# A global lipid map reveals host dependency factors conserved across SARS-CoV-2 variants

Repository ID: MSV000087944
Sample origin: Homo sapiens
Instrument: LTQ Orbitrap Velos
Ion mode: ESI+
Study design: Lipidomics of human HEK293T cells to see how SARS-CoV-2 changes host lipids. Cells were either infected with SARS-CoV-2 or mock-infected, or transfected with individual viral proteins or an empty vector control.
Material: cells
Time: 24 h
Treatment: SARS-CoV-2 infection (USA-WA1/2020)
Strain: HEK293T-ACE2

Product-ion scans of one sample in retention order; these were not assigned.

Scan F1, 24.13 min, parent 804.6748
184.0103(1000);
184.9952(275);
186.0039(86);
785.9606(41);
786.8026(67)

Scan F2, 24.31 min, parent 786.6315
390.2230(46);
391.2632(70);
392.3119(456);
393.3113(649);
394.2984(498);
395.2924(208);
645.6049(1000);
767.8976(85);
768.7158(392)

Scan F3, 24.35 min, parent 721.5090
183.9852(60);
580.7689(62);
591.4738(60);
603.5239(52);
605.4742(48);
647.6353(63);
658.7460(56);
661.4085(838);
662.5694(55);
663.5409(68);
665.2214(126);
675.6752(109);
685.7217(139);
686.7045(69);
702.0859(51);
702.7365(668);
703.6848(1000);
704.6931(210)

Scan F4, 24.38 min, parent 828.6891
183.9958(1000);
687.5938(724);
768.5661(85);
792.8498(42);
809.9794(222);
810.7955(490);
811.6793(58)

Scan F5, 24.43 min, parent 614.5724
95.0855(412);
109.1013(519);
122.1451(377);
124.8617(425);
135.1165(423);
174.1900(404);
184.0702(849);
207.8416(456);
212.8921(493);
250.0410(476);
259.9468(471);
264.2700(1000);
266.2762(439);
309.9011(456);
386.3622(449);
561.0699(525);
589.0349(448)

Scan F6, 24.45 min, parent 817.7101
184.0317(1000);
185.0251(271);
186.0420(98);
799.6961(334)

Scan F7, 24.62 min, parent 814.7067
363.4442(75);
541.8681(51);
616.4301(48);
628.4603(42);
634.7374(155);
658.7010(52);
673.7986(126);
710.5977(82);
726.9824(76);
739.8240(63);
742.7712(44);
755.7446(86);
756.7390(86);
782.8143(45);
795.0161(50);
796.0685(212);
796.7818(1000);
797.7516(42)

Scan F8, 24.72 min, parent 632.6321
264.2768(601);
265.2981(341);
266.3087(171);
282.2804(57);
602.7413(151);
613.9304(174);
614.6709(1000)

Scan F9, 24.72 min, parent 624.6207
337.3137(235);
338.2773(208);
512.1157(91);
532.6914(41);
561.7387(59);
564.4038(93);
566.8057(53);
568.2348(883);
568.9440(48);
579.3967(51);
588.6180(74);
589.3785(96);
591.6401(69);
606.4807(1000);
607.5336(77)

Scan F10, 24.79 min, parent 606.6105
237.2475(44);
264.2957(259);
265.2628(347);
266.2656(255);
576.5273(110);
588.5718(1000)

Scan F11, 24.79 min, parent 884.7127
183.9786(930);
795.8881(54);
796.8792(82);
821.8403(58);
822.8399(88);
823.8267(111);
824.8043(191);
825.8410(61);
826.8677(59);
838.9439(58);
840.9938(89);
841.7972(71);
847.8663(71);
848.7981(109);
849.9435(44);
865.8500(765);
866.8545(1000);
867.7209(108)

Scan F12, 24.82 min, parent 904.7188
183.9839(509);
594.6332(74);
763.0154(91);
763.7869(1000);
844.6677(65);
868.9793(58);
869.8676(46);
885.8496(183);
886.8018(419);
887.8498(59)

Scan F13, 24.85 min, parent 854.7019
183.9734(1000);
504.3870(48);
713.6757(335);
794.6742(117);
795.7372(136);
818.8173(42);
835.9484(225);
836.8069(437);
837.6546(138)

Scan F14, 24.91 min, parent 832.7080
184.0166(1000);
185.0275(238);
186.0549(92);
813.8358(60);
814.7824(176)

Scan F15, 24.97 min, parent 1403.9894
921.5801(111);
1009.3049(135);
1086.8031(114);
1143.4739(116);
1163.8865(94);
1174.2355(89);
1216.3201(96);
1255.2441(91);
1272.1975(123);
1303.0417(91);
1342.5709(204);
1344.2134(215);
1358.0022(140);
1360.3240(122);
1367.0829(103);
1372.1361(107);
1385.3163(730);
1386.2985(1000)

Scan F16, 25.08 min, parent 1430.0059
796.6295(239);
1000.9392(231);
1004.8525(312);
1048.0736(269);
1055.9651(451);
1067.7147(200);
1101.0906(339);
1223.3667(180);
1237.9877(352);
1281.2839(223);
1287.6672(338);
1352.4886(431);
1368.5332(242);
1369.9044(257);
1394.2743(324);
1411.2589(1000);
1412.1368(538);
1413.0941(296)

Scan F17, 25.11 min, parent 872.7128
184.0023(1000);
812.8700(53);
836.7814(43);
853.7985(179);
854.8264(252)

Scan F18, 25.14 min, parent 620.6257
250.2539(190);
251.2574(258);
252.2677(113);
253.2731(122);
264.2697(680);
265.2730(1000);
266.2769(397);
268.2648(47);
269.2681(51);
282.2802(145);
283.2837(228);
284.2877(96);
354.3748(63);
602.6227(163);
620.6349(161)

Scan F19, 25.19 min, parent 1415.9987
410.4286(166);
543.6729(208);
1011.7300(255);
1017.4469(189);
1197.3302(177);
1217.3129(156);
1228.1373(183);
1244.0155(143);
1277.0575(149);
1281.4414(145);
1354.1476(244);
1355.4000(162);
1356.1498(610);
1369.0306(201);
1372.2355(231);
1397.4293(1000);
1398.2749(963);
1407.2113(207)

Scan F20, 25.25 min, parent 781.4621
291.2482(52);
340.0192(232);
389.4297(421);
407.3049(1000);
762.7924(288);
763.7296(383);
764.6328(94)

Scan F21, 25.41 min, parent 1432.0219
561.3722(118);
893.7020(97);
929.7874(164);
939.7712(130);
1009.7749(104);
1071.9199(95);
1102.0037(221);
1205.1970(94);
1237.4658(129);
1269.8497(97);
1358.1653(191);
1371.2844(126);
1372.1405(134);
1373.2277(135);
1396.6930(86);
1397.3925(93);
1413.4127(1000);
1414.3202(853)

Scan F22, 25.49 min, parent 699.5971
269.3368(60);
357.2237(412);
375.1816(147);
428.6542(82);
429.3142(1000);
680.7845(78);
681.6111(287)

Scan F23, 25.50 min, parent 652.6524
592.5638(41);
596.3951(90);
616.6589(69);
634.5995(1000);
635.5673(70)

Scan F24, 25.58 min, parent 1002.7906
496.4751(56);
738.6205(169);
912.8302(45);
914.0160(50);
915.0038(72);
928.1499(61);
938.1307(46);
941.9011(130);
942.9393(214);
955.1790(45);
955.9351(55);
957.1900(44);
966.1567(125);
966.9597(234);
967.9958(148);
983.8887(896);
984.9001(1000);
985.9418(292)

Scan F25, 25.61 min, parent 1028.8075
504.4275(165);
764.5284(456);
845.6328(87);
910.7173(67);
940.1870(86);
941.1448(60);
964.9236(59);
967.5732(219);
968.7505(287);
970.0007(58);
981.9470(88);
982.8828(94);
991.8846(59);
992.9674(180);
998.8836(97);
1009.9830(617);
1010.9883(1000);
1012.0286(104)

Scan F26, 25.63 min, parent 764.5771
623.6194(117);
663.8119(43);
676.7421(46);
688.6611(41);
690.7632(44);
701.7203(79);
702.8237(41);
703.7236(88);
704.6088(109);
706.6868(52);
718.7428(48);
719.8373(44);
728.7072(53);
729.7296(187);
745.6757(422);
746.7254(1000);
747.6893(336);
748.5912(54)

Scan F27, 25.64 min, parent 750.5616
364.3636(55);
387.3334(77);
390.4399(58);
662.7028(70);
663.5989(121);
672.7847(77);
673.7121(71);
687.7073(111);
688.6808(56);
689.5977(104);
690.6357(162);
692.3610(59);
705.7500(85);
714.8185(133);
715.7465(142);
731.7143(583);
732.6698(1000);
733.6169(476)

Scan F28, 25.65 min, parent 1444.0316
838.1709(89);
970.8560(133);
1099.9288(122);
1271.1229(102);
1345.2700(112);
1362.3320(89);
1379.4130(99);
1382.3604(152);
1383.2666(230);
1384.3027(237);
1385.4330(193);
1386.6802(158);
1399.3878(91);
1400.0222(95);
1407.3098(167);
1408.2052(224);
1425.3926(1000);
1426.4095(901)

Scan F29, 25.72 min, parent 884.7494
184.0451(786);
743.8764(66);
795.9456(61);
796.9579(44);
810.9636(53);
821.9390(46);
822.8494(51);
823.7820(61);
824.8760(183);
827.0173(58);
839.0336(79);
840.9191(48);
842.8978(43);
847.7921(49);
848.8552(118);
865.9083(646);
866.9209(1000);
868.0002(151)

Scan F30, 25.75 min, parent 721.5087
591.4056(61);
633.3954(60);
643.2096(92);
647.4484(77);
659.7617(71);
660.7675(250);
661.5876(788);
663.5779(90);
664.8867(75);
665.5634(135);
674.8951(95);
675.6554(99);
684.6820(68);
685.5757(208);
701.6121(62);
702.6689(770);
703.6271(1000);
704.6112(192)

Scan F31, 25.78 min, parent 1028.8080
480.4280(100);
841.9247(46);
939.8027(48);
940.8481(47);
951.0042(46);
954.1208(54);
966.0055(76);
966.9827(58);
968.1516(109);
969.0127(128);
982.0985(42);
983.0178(57);
992.1358(97);
992.9717(127);
999.0084(54);
1009.9913(692);
1010.9578(1000);
1011.9634(145)

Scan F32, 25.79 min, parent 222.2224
113.1496(45);
152.1278(113);
164.0520(117);
180.1771(229);
194.2390(158);
204.1225(1000);
205.1526(121)

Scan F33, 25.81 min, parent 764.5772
184.1374(52);
623.5057(81);
660.6271(45);
676.5734(45);
682.7216(57);
690.5457(72);
701.6959(73);
704.4786(172);
705.5286(77);
706.7180(78);
719.0485(61);
722.7913(47);
728.4756(156);
729.6070(126);
745.7331(288);
746.6954(1000);
747.6863(373);
755.9137(54)

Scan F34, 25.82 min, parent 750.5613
387.2810(70);
432.3033(64);
451.1632(80);
479.5065(97);
561.5179(62);
575.6624(60);
663.4798(136);
687.7944(63);
689.6010(92);
690.6763(160);
704.8152(63);
713.6313(90);
714.7866(208);
715.8026(78);
731.6616(561);
732.6241(1000);
733.6991(320);
741.4915(68)

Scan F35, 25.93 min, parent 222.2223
126.1445(76);
149.1427(110);
164.1043(40);
180.0359(312);
181.1788(46);
204.1895(1000);
205.1462(204)

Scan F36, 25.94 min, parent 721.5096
184.0429(60);
541.4337(55);
591.5433(50);
605.0895(51);
658.6899(68);
660.7778(118);
661.5438(590);
662.6072(46);
663.5690(70);
665.4908(142);
674.5311(60);
675.6389(65);
684.8530(103);
685.6689(97);
686.5291(54);
702.6478(542);
703.6275(1000);
704.7341(192)

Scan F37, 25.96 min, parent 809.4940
339.9526(136);
417.4283(420);
435.3389(1000);
790.7502(222);
791.7380(321);
792.6489(54)

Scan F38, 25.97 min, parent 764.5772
623.6765(55);
634.5555(90);
676.3167(48);
689.9062(56);
701.8439(81);
703.6428(61);
704.6398(251);
705.7485(58);
706.8045(85);
710.5970(51);
727.7635(112);
728.7532(204);
729.5876(170);
730.3954(56);
736.7514(82);
745.7857(574);
746.6904(1000);
747.6708(394)

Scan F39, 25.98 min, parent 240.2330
136.0468(202);
141.1670(149);
150.1483(268);
154.1637(282);
155.1758(335);
164.1493(187);
166.1799(109);
168.1981(247);
169.0956(118);
180.2126(522);
183.2147(78);
194.2457(271);
198.2097(167);
205.1902(76);
206.2336(284);
208.0859(133);
222.1290(1000);
223.1563(513)

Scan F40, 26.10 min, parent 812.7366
513.4445(1000);
539.4660(424);
577.5525(159);
794.8255(95)

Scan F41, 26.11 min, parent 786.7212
513.4439(1000);
551.4934(126);
768.7463(118)

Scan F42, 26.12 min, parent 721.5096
184.0688(62);
531.0893(49);
605.1002(91);
632.5995(55);
647.6285(54);
659.7422(57);
660.7466(160);
661.5327(672);
663.6659(65);
664.8080(50);
665.4610(66);
675.7244(68);
678.7111(48);
684.8461(68);
685.6539(178);
702.7267(665);
703.6364(1000);
704.5852(195)

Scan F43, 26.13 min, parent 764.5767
465.3702(475);
493.3784(1000);
495.4839(76);
519.3733(85);
521.4456(141);
547.4073(359);
575.5099(324);
701.7351(53);
704.6395(114);
728.6108(85);
729.6777(115);
745.7034(179);
746.6841(653);
747.6446(336)

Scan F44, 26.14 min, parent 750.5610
364.2891(68);
390.3594(100);
663.0309(104);
663.7441(116);
687.7491(124);
688.6161(67);
689.7693(108);
690.6405(206);
691.9057(75);
692.7208(118);
705.6481(68);
706.7225(70);
713.9544(80);
714.7004(132);
715.6920(163);
731.6821(789);
732.6683(1000);
733.6282(389)

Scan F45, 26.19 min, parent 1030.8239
766.6658(166);
899.1420(50);
931.1365(51);
942.0929(55);
955.9177(60);
967.0908(51);
967.9840(96);
968.9812(58);
970.0422(89);
970.9347(160);
983.9978(44);
984.8509(64);
987.0605(50);
994.1846(91);
995.0895(146);
1012.0087(577);
1012.9709(1000);
1014.1070(175)

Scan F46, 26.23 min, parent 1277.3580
280.9538(210);
326.1325(167);
340.9662(241);
341.9521(137);
354.9690(656);
356.1742(446);
357.0815(218);
428.9915(1000);
430.0119(363);
431.1084(376);
503.1469(154);
504.1345(396);
505.1016(182);
1218.3333(209);
1242.1619(149);
1259.4543(223);
1260.1411(913);
1261.1361(490)

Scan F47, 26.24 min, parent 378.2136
97.0471(48);
101.1095(54);
123.1328(75);
234.2309(49);
250.3016(41);
276.1949(56);
290.2337(41);
318.1756(198);
320.2529(61);
332.3122(149);
334.3096(54);
336.3206(61);
342.3393(134);
359.4329(148);
360.2975(1000);
361.2904(204)

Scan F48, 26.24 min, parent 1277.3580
90.0205(355);
92.0746(305);
124.0272(516);
146.0457(305);
176.9115(377);
222.7838(423);
232.2430(381);
299.0638(653);
338.3234(417);
355.0728(791);
368.4366(322);
454.3447(374);
497.2667(383);
865.3962(380);
886.9985(341);
1056.3787(417);
1259.1801(1000)

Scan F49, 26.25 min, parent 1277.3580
266.9814(91);
280.9207(158);
324.9631(80);
341.0375(172);
354.9920(490);
356.1422(161);
428.9548(417);
430.1023(261);
503.0655(253);
504.1267(154);
1216.8801(196);
1218.0950(87);
1231.0088(114);
1241.4037(76);
1243.2427(67);
1244.2891(72);
1259.1483(1000);
1260.1521(178)

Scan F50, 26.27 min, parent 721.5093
184.0406(74);
632.7290(54);
643.6399(84);
647.6298(78);
658.7153(89);
660.7476(140);
661.5451(896);
662.5983(57);
663.6287(81);
665.2891(151);
675.7214(91);
684.6938(85);
685.6618(186);
686.6697(64);
702.0567(78);
702.7129(688);
703.6285(1000);
704.6067(200)

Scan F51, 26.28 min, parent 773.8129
193.1644(56);
685.5446(67);
711.6807(66);
713.6011(152);
715.6321(56);
727.7722(91);
729.7017(63);
737.7604(162);
755.6649(1000);
756.6389(122)

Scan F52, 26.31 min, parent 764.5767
465.4449(134);
467.4171(381);
491.5264(402);
493.4183(953);
495.4080(200);
519.5101(308);
521.4249(569);
547.6072(351);
549.4333(948);
575.5090(244);
701.9299(141);
703.5571(101);
704.5935(183);
728.6547(123);
729.5920(232);
745.6055(319);
746.6780(1000);
747.6730(384)

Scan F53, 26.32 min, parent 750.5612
364.4510(65);
535.5178(44);
661.2975(56);
662.5547(83);
663.5406(138);
675.8134(46);
687.8030(117);
688.8752(53);
689.8007(175);
690.7921(107);
691.6402(44);
705.5482(56);
713.6403(54);
714.7638(159);
715.6921(187);
731.6430(503);
732.6708(1000);
733.7148(295)

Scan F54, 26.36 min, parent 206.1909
97.0438(68);
109.0362(89);
120.0330(158);
122.1658(552);
123.0432(191);
137.1635(137);
146.9146(433);
147.9187(262);
149.1171(545);
150.1547(317);
162.1888(224);
163.1247(439);
164.0996(945);
189.2033(1000)

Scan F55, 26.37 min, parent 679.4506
567.3157(70);
605.3730(96);
607.4456(63);
623.3328(495);
660.8123(203);
661.5218(1000);
662.4657(191)

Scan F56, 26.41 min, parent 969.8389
623.5807(143);
624.5170(149);
681.5810(45);
685.5176(842);
698.6186(44);
880.9183(44);
881.9777(63);
907.9210(42);
908.8851(94);
909.9058(187);
910.9142(50);
923.8399(68);
933.0234(83);
933.8844(134);
934.7930(40);
950.9537(647);
951.9470(1000);
952.8882(183)

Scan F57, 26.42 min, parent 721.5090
589.1860(58);
591.4572(91);
605.0986(70);
632.6309(62);
633.6695(58);
643.6489(60);
658.7161(70);
659.9610(111);
661.3766(991);
662.4103(64);
663.4521(74);
664.6505(87);
665.4960(96);
684.5217(66);
685.6412(174);
702.5717(703);
703.5896(1000);
704.6014(210)

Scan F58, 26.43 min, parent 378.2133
97.1060(49);
99.0937(53);
115.1143(64);
123.0772(88);
139.0844(47);
179.1923(46);
248.2190(71);
290.2108(76);
303.3148(46);
304.3645(46);
318.2409(200);
332.1937(126);
336.2127(96);
342.2913(81);
343.1282(61);
350.3706(44);
360.2367(1000);
361.1444(173)

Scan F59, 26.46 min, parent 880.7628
553.6036(77);
579.4279(398);
581.4465(146);
605.5861(1000);
820.7990(56);
862.0317(173);
862.9333(371);
863.7650(130)

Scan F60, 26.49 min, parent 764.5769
467.4481(80);
493.5406(176);
495.4767(492);
508.5962(78);
519.5385(103);
521.4576(145);
523.5181(135);
549.5525(99);
577.6599(78);
675.6620(60);
702.6334(80);
704.5986(124);
705.7110(66);
728.3718(222);
729.6788(148);
745.7378(573);
746.7126(1000);
747.6828(200)

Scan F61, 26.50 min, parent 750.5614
631.5638(59);
661.7759(53);
662.5974(58);
663.5112(144);
673.7109(63);
687.6958(143);
688.6631(57);
689.6331(119);
690.6149(130);
691.6498(93);
696.7548(51);
705.7247(53);
713.7864(67);
714.6554(169);
715.7566(159);
731.6360(628);
732.6433(1000);
733.6398(500)

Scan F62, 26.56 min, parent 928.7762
840.8862(49);
867.9221(94);
868.8771(161);
870.9023(52);
882.8943(52);
891.9067(92);
892.9301(140);
909.3676(53);
909.9734(602);
910.9122(1000);
911.8951(180)

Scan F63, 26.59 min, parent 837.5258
339.9780(155);
445.4337(550);
463.3696(1000);
777.6644(102);
819.0724(342);
819.8709(525);
820.7669(94)

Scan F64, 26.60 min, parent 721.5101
605.2102(89);
645.4965(66);
647.6027(70);
658.6925(58);
659.6774(75);
660.8198(191);
661.5308(758);
663.7041(81);
664.6617(71);
665.5220(162);
675.6194(124);
677.6772(61);
684.6655(90);
685.6459(106);
686.5437(59);
702.6635(816);
703.6318(1000);
704.4727(250)

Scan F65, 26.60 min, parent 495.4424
327.0788(54);
383.1420(386);
439.2048(1000)

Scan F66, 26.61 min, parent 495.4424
213.1490(60);
265.2773(54);
383.1913(95);
435.3449(55);
439.1911(1000);
440.2276(76);
476.6956(51);
477.3904(188)

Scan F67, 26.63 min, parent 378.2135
110.9631(54);
123.1138(72);
290.3110(51);
318.2762(144);
319.3259(46);
320.2541(48);
332.3243(55);
336.3408(65);
342.2099(78);
343.1778(60);
360.2206(1000);
361.2868(131)

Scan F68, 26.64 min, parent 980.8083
891.9401(51);
892.9160(55);
918.9628(46);
919.9977(109);
920.9166(146);
921.9275(58);
922.9142(66);
934.1130(65);
934.9827(72);
936.0018(48);
944.0467(85);
945.0020(117);
945.9972(47);
961.9647(785);
962.9421(1000);
963.8252(163)

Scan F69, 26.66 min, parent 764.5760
519.7030(59);
523.5214(57);
551.4395(188);
623.5353(105);
672.9212(58);
690.5535(72);
701.7250(87);
702.7577(70);
703.6137(113);
704.6447(300);
718.7434(109);
720.5406(58);
728.8010(186);
729.7267(142);
745.6881(551);
746.6678(1000);
747.6995(400);
755.2100(68)

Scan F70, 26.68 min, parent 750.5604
364.4056(94);
558.5405(49);
661.6357(49);
662.6793(78);
663.5870(104);
672.6621(51);
686.7111(41);
687.6971(79);
688.7061(53);
689.6009(125);
690.5477(226);
713.6143(42);
714.5494(225);
715.6658(131);
731.6459(504);
732.6592(1000);
733.5977(222)

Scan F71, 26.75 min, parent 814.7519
513.4417(1000);
541.4377(460);
579.5563(172);
795.8724(47);
796.7941(153)

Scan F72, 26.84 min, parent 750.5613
390.3498(64);
617.5339(71);
661.5499(54);
663.6039(181);
672.7442(53);
687.6987(113);
689.6890(133);
690.6655(211);
692.6644(68);
696.5828(100);
713.5803(72);
714.6458(129);
715.6461(237);
716.4412(55);
718.0385(80);
731.6950(591);
732.6816(1000);
733.6218(333)

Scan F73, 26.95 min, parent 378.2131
97.0816(64);
123.1319(75);
137.1328(49);
231.2090(42);
248.1811(66);
252.1902(49);
290.1916(91);
318.1915(149);
320.3030(83);
332.3700(50);
334.3410(58);
336.2660(60);
342.3358(104);
343.2633(60);
346.2435(47);
350.2269(69);
360.3132(1000);
361.3752(194)

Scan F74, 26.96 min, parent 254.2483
86.1230(96);
137.1567(281);
138.1734(97);
150.1488(166);
153.1403(60);
168.1468(312);
179.1797(145);
180.1936(123);
184.2350(64);
194.1869(365);
196.2165(212);
197.1568(78);
208.2195(103);
212.1282(81);
218.2195(72);
219.1653(72);
236.1979(1000);
237.1617(328)
